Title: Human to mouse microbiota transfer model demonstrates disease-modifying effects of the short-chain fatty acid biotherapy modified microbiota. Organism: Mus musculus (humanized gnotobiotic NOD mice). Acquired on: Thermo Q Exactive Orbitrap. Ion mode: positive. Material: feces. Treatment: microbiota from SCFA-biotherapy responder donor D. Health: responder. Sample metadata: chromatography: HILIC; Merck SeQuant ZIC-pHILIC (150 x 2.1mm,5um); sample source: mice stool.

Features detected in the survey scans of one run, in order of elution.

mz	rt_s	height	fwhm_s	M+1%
221.122	772	1.0e6	35	-
281.635	772	1.0e6	17	-
238.129	772	9.7e5	26	-
391.186	773	2.4e6	19	-
375.237	773	2.3e6	18	-
208.181	773	1.6e6	77	-
304.187	773	1.5e6	25	-
223.082	773	1.1e6	13	-
184.072	774	1.4e6	15	-
416.262	774	1.1e6	18	-
206.103	775	4.7e6	40	-
174.088	775	4.2e6	15	-
129.103	775	2.2e6	17	-
388.888	775	2.1e6	17	-
226.082	775	1.9e6	23	-
292.140	775	1.8e6	19	-
321.130	775	1.8e6	17	-
422.250	775	1.6e6	26	-
402.246	775	1.5e6	17	-
262.092	775	1.1e6	44	-
241.082	775	9.6e5	31	-
270.120	776	1.3e6	35	-
476.236	776	1.2e6	20	-
350.096	777	2.0e6	16	-
238.071	777	1.4e6	27	-
356.158	778	1.0e6	18	-
399.189	779	1.8e6	26	-
343.112	779	1.6e6	15	-
306.138	779	1.5e6	14	-
273.108	779	1.3e6	19	-
311.160	779	9.8e5	30	-
277.090	780	4.2e6	20	-
204.064	780	4.2e6	16	-
290.137	780	3.6e6	37	-
332.194	780	3.0e6	28	22
182.095	780	1.6e6	18	-
201.124	780	1.6e6	16	-
261.108	780	1.3e6	47	-
365.201	780	1.1e6	18	-
319.162	781	1.4e6	16	-
